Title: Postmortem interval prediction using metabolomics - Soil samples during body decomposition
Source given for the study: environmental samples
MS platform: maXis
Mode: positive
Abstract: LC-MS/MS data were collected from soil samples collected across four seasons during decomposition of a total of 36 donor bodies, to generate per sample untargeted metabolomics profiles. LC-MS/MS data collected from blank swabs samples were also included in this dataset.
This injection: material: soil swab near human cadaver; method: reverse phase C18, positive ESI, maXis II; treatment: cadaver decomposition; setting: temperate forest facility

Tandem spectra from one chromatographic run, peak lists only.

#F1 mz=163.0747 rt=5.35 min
105.028 35
163.075 100

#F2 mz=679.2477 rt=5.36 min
337.102 64
338.104 12
363.204 4
365.051 3
365.134 100
365.227 4
366.141 20
367.143 4

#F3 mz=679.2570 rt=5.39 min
101.023 4
163.091 4
171.107 4
185.098 4
215.027 5
242.113 5
293.193 8
303.014 5
337.099 55
338.083 13
344.270 5
363.243 4
365.064 5
365.138 100
365.242 6
366.136 31
367.154 5
525.292 4
574.288 4
578.283 5
609.397 5
661.357 7

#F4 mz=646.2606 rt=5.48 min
105.031 3
149.057 57
189.088 4
315.119 43
316.123 8
317.140 3
329.150 4
332.146 14
333.166 9
333.206 7
334.190 3
335.161 3
335.218 10
337.002 4
337.101 100
338.066 3
338.103 8

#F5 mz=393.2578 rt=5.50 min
125.093 8
155.106 10
219.138 5
226.048 6
231.142 8
249.150 6
260.166 6
261.104 6
263.079 5
268.052 6
269.190 7
277.167 8
293.190 6
309.175 9
323.250 5
330.237 6
337.097 12
349.204 8
375.154 8
391.160 6
391.230 12
393.259 100

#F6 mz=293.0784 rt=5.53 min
81.068 6
95.087 5
105.050 8
123.082 5
149.022 6
159.083 4
165.091 6
165.114 5
167.102 5
173.000 7
193.134 5
219.199 5
257.185 5
265.202 5
269.038 7
272.089 5
275.185 6
276.206 5
277.208 10
291.194 8
291.266 5
293.076 100

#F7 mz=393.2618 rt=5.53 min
105.057 100
105.071 81
117.069 94
133.103 71
149.025 93
153.022 71
177.130 81
186.061 75
187.131 73
190.165 82
196.030 68
249.136 67
253.053 75
300.128 78
315.226 66
319.175 68
328.204 88
353.192 79
375.215 66
377.119 73
377.284 71
391.205 86

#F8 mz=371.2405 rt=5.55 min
97.108 51
99.075 41
125.095 32
134.106 43
141.080 30
175.098 32
182.130 30
186.119 32
188.071 33
227.125 100
242.058 31
246.232 30
261.196 36
263.248 57
265.138 34
278.220 46
283.215 31
313.173 34
320.105 30
352.233 34
369.236 33
369.278 39

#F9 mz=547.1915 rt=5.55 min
184.071 4
211.137 4
227.127 5
233.083 12
245.137 4
337.001 4
337.101 100
337.237 3
338.108 25
339.104 5
513.348 4
529.323 3
530.349 4
544.336 4
545.343 6

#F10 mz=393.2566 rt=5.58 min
99.083 9
149.022 12
161.098 9
180.191 11
196.983 9
231.143 8
233.084 10
259.015 9
279.149 9
282.087 8
305.221 10
312.163 11
337.111 12
341.255 8
347.303 9
375.262 15
391.111 10
391.156 11
391.187 14
391.227 36
391.259 17
393.258 100

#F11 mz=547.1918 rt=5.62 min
233.065 10
261.109 3
336.959 3
337.103 100
338.112 19
339.113 3
545.311 5
545.349 7

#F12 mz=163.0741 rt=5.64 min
86.608 12
100.709 4
105.032 49
163.073 100

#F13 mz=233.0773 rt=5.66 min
101.021 17
102.001 3
102.029 9
103.030 2
105.027 3
109.020 1
158.079 4
158.097 2
159.086 2
189.155 2
215.060 2
233.075 100

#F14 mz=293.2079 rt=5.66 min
97.061 10
105.023 12
109.069 10
125.096 10
151.060 9
161.099 10
165.122 13
179.118 10
195.095 19
204.107 9
209.048 10
209.086 13
209.123 11
222.993 10
249.040 14
253.128 29
273.084 13
275.201 10
277.202 11
285.061 13
291.191 27
293.207 100

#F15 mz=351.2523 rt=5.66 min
95.086 28
107.077 41
109.104 37
121.107 33
123.111 34
141.077 31
147.116 31
165.073 28
179.135 32
187.150 30
202.164 32
233.228 50
243.197 27
261.213 73
266.139 28
267.161 54
275.193 38
277.136 29
277.217 87
278.220 50
279.066 28
349.208 100

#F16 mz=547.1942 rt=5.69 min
91.053 4
125.092 3
153.098 3
191.105 4
227.120 3
233.077 17
234.079 5
245.034 5
253.212 4
261.081 3
263.125 3
265.255 3
293.208 4
305.132 3
337.101 100
338.076 9
338.110 24
339.113 3
350.971 3
527.352 4
529.305 4
545.317 15

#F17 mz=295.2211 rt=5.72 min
111.116 16
121.106 15
137.091 21
145.102 18
149.121 18
151.078 18
155.032 15
165.125 20
171.114 18
173.144 16
191.098 20
193.077 15
220.183 13
230.197 15
261.171 13
277.113 15
277.192 21
277.206 30
278.219 13
279.211 21
293.213 24
295.221 100

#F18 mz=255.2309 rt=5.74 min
95.084 60
97.060 40
97.098 45
124.122 33
129.090 26
135.119 32
139.107 34
155.104 36
161.134 25
163.078 25
163.140 38
171.145 27
181.163 52
199.156 25
200.169 38
207.113 24
209.153 33
213.146 30
216.102 26
219.204 39
237.213 100
238.024 28

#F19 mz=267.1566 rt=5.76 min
111.117 15
139.153 11
141.129 18
150.189 6
159.110 9
161.104 8
173.130 9
195.107 10
205.198 8
206.118 10
209.096 9
215.178 11
223.191 8
231.178 5
233.156 16
233.189 12
249.134 16
249.192 8
249.221 13
250.148 7
265.130 7
267.159 100

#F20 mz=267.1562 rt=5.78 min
91.058 28
97.105 43
98.974 31
107.085 31
142.094 35
149.129 39
153.128 45
170.106 31
177.105 37
177.169 47
193.128 31
205.824 17
211.104 100
233.174 33
235.045 11
243.063 28
251.164 35
251.204 53

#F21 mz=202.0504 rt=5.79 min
97.066 10
183.104 13
202.047 100

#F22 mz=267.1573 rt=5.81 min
93.069 12
97.104 19
98.983 29
109.097 9
120.046 10
133.099 13
151.116 13
155.046 32
155.083 7
191.100 15
195.105 8
205.192 12
211.106 18
211.144 14
223.198 6
243.050 5
249.141 13
249.198 12
250.105 11
251.137 7
251.196 6
267.154 100

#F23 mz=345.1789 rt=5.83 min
105.032 8
106.037 3
139.063 4
159.101 5
163.074 69
164.055 7
164.075 16
233.039 4
233.064 7
269.214 3
289.085 3
289.118 6
290.116 4
291.273 3
300.907 3
303.198 3
307.152 3
307.278 5
308.853 3
311.114 4
327.316 4
345.175 100

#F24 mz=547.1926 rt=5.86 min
99.081 4
233.076 13
255.238 4
261.094 8
336.990 3
337.049 12
337.105 100
338.110 17
339.116 4
405.250 4
493.342 3
545.305 4
545.357 8

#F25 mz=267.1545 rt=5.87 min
95.049 93
115.081 68
120.053 33
155.053 60
155.106 68
209.123 59
231.221 55
233.124 55
239.166 64
241.148 45
249.155 83
250.224 100
251.149 65
251.229 48
255.032 44

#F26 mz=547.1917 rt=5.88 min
180.081 3
213.111 5
227.124 10
233.060 9
234.083 4
238.172 4
261.106 6
265.218 4
281.213 4
288.141 5
305.161 4
337.021 4
337.104 100
338.106 37
339.079 5
341.278 4
391.197 4
431.194 4
508.696 4
545.162 3
545.272 9
545.334 9

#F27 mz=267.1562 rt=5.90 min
109.105 7
111.107 7
147.101 6
156.102 8
231.209 5
239.150 6
248.135 7
248.166 5
249.138 5
249.187 14
250.119 4
250.194 6
251.200 4
265.144 4
267.158 100

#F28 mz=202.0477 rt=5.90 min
114.100 14
137.096 11
179.130 13
184.169 4
202.046 100

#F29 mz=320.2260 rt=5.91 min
103.919 9
107.870 8
163.152 9
181.090 10
195.120 9
203.148 6
207.179 8
245.062 9
275.161 6
275.236 6
291.104 8
301.134 6
301.210 51
302.215 18
320.222 100

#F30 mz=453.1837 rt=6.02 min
107.087 4
130.049 3
145.122 3
173.077 3
223.094 3
233.134 3
235.121 3
257.172 4
259.200 3
279.070 3
281.240 3
299.272 3
317.197 5
319.223 3
338.112 3
433.324 5
435.294 6
450.277 4
450.304 4
451.182 4
451.301 10
453.185 100

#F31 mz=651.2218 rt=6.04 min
101.054 5
105.024 5
133.101 5
151.041 5
163.074 16
197.016 6
216.025 5
295.220 4
311.145 5
311.177 7
336.992 5
337.101 100
337.203 7
338.030 5
338.057 11
338.107 26
339.101 10
363.010 5
365.135 39
366.147 10
367.139 7
649.356 7

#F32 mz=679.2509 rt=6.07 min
335.219 3
337.104 45
338.108 8
365.135 100
366.080 3
366.137 20
367.145 4

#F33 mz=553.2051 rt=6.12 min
149.059 4
150.064 4
163.076 2
166.120 3
171.101 2
193.080 3
194.096 2
212.116 3
225.137 2
249.177 2
261.186 2
291.201 2
293.213 4
333.094 11
367.251 2
381.186 2
431.147 5
431.185 4
432.168 4
517.289 2
535.351 3
553.202 100

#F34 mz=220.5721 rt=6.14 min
104.064 14
105.033 74
105.073 10
105.087 9
163.036 24
163.073 100
180.958 10
196.994 7
209.021 18
215.018 10

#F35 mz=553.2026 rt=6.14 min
109.104 8
121.108 8
125.096 9
149.045 8
149.053 7
163.074 12
164.078 12
177.101 7
193.082 11
225.117 7
243.102 12
260.230 7
263.200 7
268.159 6
333.091 14
368.254 6
382.278 8
431.136 8
485.327 7
536.348 7
537.335 13
553.204 100

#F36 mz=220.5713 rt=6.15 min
105.006 7
105.032 24
106.032 8
160.997 6
163.073 100
164.082 9
164.992 4
185.091 7
197.009 12
215.001 4

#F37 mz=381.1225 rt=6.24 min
93.066 6
105.065 6
133.062 8
133.087 5
173.135 6
175.111 6
177.096 6
225.010 5
258.196 8
261.109 100
262.107 24
263.124 7
267.160 7
293.196 5
321.191 7
323.065 5
344.694 6
347.269 11
356.224 5
363.316 9
365.144 8
379.155 25

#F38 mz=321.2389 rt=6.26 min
182.074 23
215.019 17
234.077 23
235.020 20
245.226 24
253.016 20
257.861 10
263.240 23
278.209 15
293.140 20
293.231 32
301.183 21
311.175 28
319.186 18
319.227 100
319.287 21

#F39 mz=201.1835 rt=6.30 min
89.062 81
97.062 100
121.101 86
183.087 40

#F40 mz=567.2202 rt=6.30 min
81.912 1
118.087 1
158.028 1
163.079 1
173.103 1
215.035 1
215.067 1
225.104 1
233.071 2
259.047 1
347.068 2
347.109 13
348.118 2
365.126 1
375.135 1
445.183 3
446.194 1
560.413 1
564.307 1
565.211 2
565.344 1
567.218 100

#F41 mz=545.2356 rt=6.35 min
105.030 10
111.118 4
148.179 4
149.059 47
163.074 100
164.076 24
193.084 16
221.080 5
221.118 11
233.068 8
300.226 4
307.042 8
307.116 15
308.118 4
318.712 5
337.105 48
338.097 11
365.157 14
366.171 6
379.158 5
543.269 6
543.334 5

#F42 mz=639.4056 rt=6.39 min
111.084 2
131.041 2
163.082 2
171.054 2
189.103 2
239.138 2
244.130 2
307.022 2
337.082 2
337.116 4
339.114 2
341.203 7
341.267 2
344.276 2
347.156 2
365.139 11
375.200 3
393.233 2
623.413 2
636.363 2
637.408 4
639.406 100

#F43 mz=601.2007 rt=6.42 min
87.042 2
165.088 2
165.120 2
227.093 1
233.072 7
235.112 1
259.098 2
261.116 6
283.270 2
289.165 1
365.050 1
365.082 2
365.138 19
366.137 2
367.181 2
381.086 8
381.128 2
382.100 2
415.171 2
479.172 2
599.388 2
601.202 100

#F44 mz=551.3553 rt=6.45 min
151.143 4
187.070 4
201.149 3
218.081 3
237.111 3
245.133 3
247.150 3
259.121 3
265.257 3
283.132 3
337.111 4
338.115 5
339.113 6
364.228 4
365.121 4
371.186 3
507.329 7
531.375 4
548.426 4
549.305 3
549.339 5
551.352 100

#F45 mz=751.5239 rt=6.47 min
120.968 1
173.062 1
177.111 1
209.123 1
269.069 1
291.147 1
337.108 2
349.257 1
365.120 2
407.277 1
409.246 2
411.257 1
423.193 1
435.279 2
438.248 1
446.463 1
463.245 1
747.544 1
749.378 2
749.453 4
749.515 2
751.517 100

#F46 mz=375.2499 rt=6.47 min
119.028 8
149.059 7
150.055 7
178.981 7
179.013 11
179.038 17
194.081 6
195.101 8
195.122 13
195.140 9
198.084 8
211.165 6
233.082 10
233.156 8
241.177 10
241.214 7
281.045 6
319.227 9
341.170 8
353.194 7
373.200 15
375.249 100

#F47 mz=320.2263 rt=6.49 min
150.055 28
239.176 30
243.212 24
253.102 21
262.125 23
265.179 32
285.177 24
290.191 28
301.204 22
302.254 26
303.240 37
320.227 100

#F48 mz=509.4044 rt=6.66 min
89.062 24
111.121 20
117.089 66
133.086 95
143.090 22
163.067 18
167.124 19
177.079 23
177.110 74
181.181 18
183.212 25
188.106 23
233.076 30
271.265 55
309.188 23
315.290 31
327.077 23
327.136 34
327.199 100
421.349 19
507.326 25
509.398 93

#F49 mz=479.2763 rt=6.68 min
101.026 3
137.000 24
155.010 3
172.997 6
191.010 8
193.056 13
200.994 8
219.005 100
220.011 10
237.015 12
275.066 18
285.225 3
293.078 21
349.142 33
405.199 25
406.208 5
423.209 13
424.219 7
465.308 3
465.381 8
477.317 8
479.276 82

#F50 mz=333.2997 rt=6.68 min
85.093 26
89.038 16
89.056 15
91.053 13
99.117 12
111.096 15
113.115 14
113.130 20
125.129 14
127.151 18
133.062 15
133.090 16
134.064 11
149.058 35
150.055 6
151.037 9
151.076 40
151.097 100
152.098 9
183.206 21
245.139 10
331.180 14

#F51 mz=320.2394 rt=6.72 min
89.020 13
145.059 12
145.083 100
146.089 18
201.145 17
202.100 5
219.068 6
219.135 3
219.160 6
220.168 5
221.161 6
247.141 6
248.146 5
253.200 9
258.151 5
281.247 3
303.154 6
303.218 57
304.209 4

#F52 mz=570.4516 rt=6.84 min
133.084 28
149.115 9
163.080 50
171.089 9
177.111 18
178.108 10
181.161 8
206.079 9
213.062 9
221.121 16
245.144 15
245.213 10
267.145 9
289.158 11
367.271 9
371.214 13
553.361 9
553.435 44
554.436 20
567.385 13
568.476 9
570.443 100

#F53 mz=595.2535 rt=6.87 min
87.038 18
135.117 16
243.102 21
271.249 16
273.166 17
277.081 17
283.155 22
293.221 18
298.240 19
311.253 16
324.205 17
338.043 17
375.141 100
376.145 22
414.251 17
415.249 27
415.368 20
425.241 16
473.170 16
473.202 24
474.208 24
551.333 27

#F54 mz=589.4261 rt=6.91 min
105.036 5
164.118 4
199.158 4
208.170 4
217.112 4
248.190 4
255.172 5
262.116 8
300.199 4
309.283 4
313.847 5
337.059 5
337.120 5
365.133 5
377.196 4
409.353 6
436.313 6
509.378 4
586.354 4
587.337 8
587.493 4
589.428 100

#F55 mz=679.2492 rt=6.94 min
337.102 50
338.108 10
365.134 100
366.137 15
677.434 7
677.484 10

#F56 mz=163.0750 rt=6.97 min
105.035 21
163.074 100

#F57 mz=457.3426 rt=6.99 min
95.082 43
97.103 54
137.059 52
145.101 41
147.103 50
172.091 43
178.963 46
187.116 49
211.149 61
211.208 63
227.108 46
229.212 48
236.197 41
247.219 60
275.276 50
339.274 49
389.147 62
411.337 79
423.274 46
439.340 56
441.343 51
455.351 100

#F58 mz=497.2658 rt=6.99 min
159.051 20
177.120 16
183.107 25
185.124 20
189.124 25
189.165 17
243.206 17
245.139 16
261.106 24
265.103 16
278.179 19
283.166 27
293.133 16
303.239 16
356.283 16
437.311 29
441.213 19
451.024 20
478.357 18
479.397 29
495.267 16
497.259 100

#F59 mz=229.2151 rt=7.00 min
89.062 19
95.077 7
95.091 8
101.062 8
103.077 5
108.089 8
113.079 7
117.090 6
125.065 10
135.105 8
145.119 9
186.935 4
191.180 8
193.121 8
229.213 100

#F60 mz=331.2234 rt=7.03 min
89.061 25
91.048 19
99.042 23
105.071 16
113.091 29
149.017 12
149.044 81
149.060 100
150.046 25
150.061 14
151.094 32
154.139 15
185.140 22
227.217 11
240.218 23
290.153 13
313.182 21
315.126 21
315.853 6
329.064 13
329.159 14
